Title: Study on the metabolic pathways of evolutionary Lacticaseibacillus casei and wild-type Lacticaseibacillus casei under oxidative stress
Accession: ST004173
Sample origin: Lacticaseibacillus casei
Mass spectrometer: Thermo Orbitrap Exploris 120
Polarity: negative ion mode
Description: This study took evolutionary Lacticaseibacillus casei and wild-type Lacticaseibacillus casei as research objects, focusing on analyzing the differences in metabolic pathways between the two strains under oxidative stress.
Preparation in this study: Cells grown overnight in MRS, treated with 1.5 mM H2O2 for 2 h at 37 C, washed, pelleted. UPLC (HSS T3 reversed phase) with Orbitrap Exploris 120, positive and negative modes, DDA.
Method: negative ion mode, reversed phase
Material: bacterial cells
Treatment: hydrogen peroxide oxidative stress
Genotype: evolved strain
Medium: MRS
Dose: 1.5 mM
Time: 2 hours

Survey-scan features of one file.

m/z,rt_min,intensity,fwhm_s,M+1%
572.2683,3.05,4.6e5,2,-
341.1830,3.05,2.9e6,3,19
245.1144,3.05,1.9e6,2,10
543.2424,3.05,1.4e6,3,24
302.1723,3.05,1.2e6,2,-
654.1909,3.05,1.1e6,2,59
762.3068,3.05,9.5e5,2,42
335.1359,3.05,6.1e5,2,-
371.1936,3.05,6.0e5,8,-
810.3655,3.05,5.9e5,2,-
145.0507,3.05,5.6e5,2,-
594.2895,3.05,5.2e5,4,-
830.3870,3.05,5.0e5,3,84
215.1038,3.06,1.2e6,2,-
590.2501,3.06,7.3e5,2,-
678.2928,3.06,6.6e5,3,-
995.4445,3.06,6.4e5,3,55
527.2845,3.06,5.6e5,2,-
933.4479,3.06,4.9e5,2,57
525.2682,3.06,1.9e6,3,-
691.2798,3.06,1.3e6,2,31
596.3053,3.06,9.6e5,2,36
251.1039,3.06,8.2e5,2,-
421.1850,3.06,6.8e5,2,-
805.3878,3.06,6.2e5,2,-
552.2792,3.07,3.1e6,2,28
613.2959,3.07,2.7e6,2,28
783.3461,3.07,1.8e6,2,79
628.2956,3.07,1.2e6,4,29
470.1907,3.07,1.2e6,2,21
631.1881,3.07,8.8e5,3,-
862.3709,3.07,5.1e5,5,51
401.1121,3.07,4.9e5,3,-
428.1785,3.07,4.8e5,3,-
598.2844,3.07,1.7e6,3,25
559.2738,3.07,1.5e6,2,23
350.1357,3.07,1.4e6,2,16
715.3275,3.07,1.3e6,2,27
880.4193,3.07,9.9e5,2,49
569.6838,3.07,6.7e5,4,66
439.2200,3.07,6.1e5,2,26
835.3991,3.07,6.0e5,3,51
793.3864,3.07,5.8e5,2,35
278.1148,3.08,2.5e6,2,15
346.1620,3.08,2.5e6,4,-
470.2258,3.08,2.4e6,3,26
499.2524,3.08,2.0e6,3,21
298.1410,3.08,1.5e6,2,-
780.3195,3.08,1.3e6,2,74
917.3714,3.08,1.1e6,2,96
341.1467,3.08,1.1e6,3,-
681.3224,3.08,8.3e5,5,34
292.1305,3.08,7.3e5,2,-
343.1299,3.08,7.3e5,2,23
740.3602,3.08,7.2e5,3,-
383.1459,3.08,5.0e5,5,-
448.1827,3.08,4.9e5,3,-
517.2270,3.08,3.4e6,4,26
513.2319,3.08,2.3e6,3,21
344.1827,3.08,2.2e6,2,10
281.0815,3.08,2.0e6,2,-
806.3817,3.08,1.2e6,3,69
676.3071,3.08,1.1e6,3,-
443.2266,3.08,8.6e5,1,-
977.4346,3.08,6.5e5,2,74
400.2204,3.08,6.1e5,2,-
743.8320,3.08,5.8e5,3,31
631.6904,3.08,4.7e5,3,-
728.3230,3.09,2.0e6,3,-
729.3045,3.09,2.0e6,2,34
633.7907,3.09,1.7e6,2,68
853.3703,3.09,1.5e6,3,41
180.0667,3.09,1.1e6,2,-
223.0726,3.09,8.3e5,2,-
843.3692,3.09,7.0e5,3,93
508.1688,3.09,6.2e5,2,-
290.0884,3.09,5.4e5,3,-
84.7052,3.09,5.2e5,2,-
456.2465,3.09,4.5e5,2,-
229.1559,3.09,3.6e6,2,10
375.1886,3.09,1.1e6,2,22
348.1201,3.09,1.1e6,2,-
459.6266,3.09,9.3e5,2,47
397.1740,3.09,9.1e5,2,-
778.3752,3.09,7.7e5,2,41
318.1673,3.09,6.8e5,2,-
560.2575,3.09,6.6e5,2,31
359.0621,3.09,5.7e5,2,-
583.2903,3.09,5.5e5,3,-
950.4443,3.09,5.3e5,3,-
852.3823,3.09,5.2e5,3,98
342.1307,3.09,4.9e5,2,-
355.1987,3.10,3.5e6,2,18
901.3774,3.10,1.3e6,2,94
776.3382,3.10,7.2e5,2,92
322.1412,3.10,7.1e5,2,-
590.2694,3.10,5.3e5,3,-
743.2514,3.10,4.7e5,2,-
751.8069,3.10,3.6e6,2,70
806.3336,3.10,3.1e6,3,45
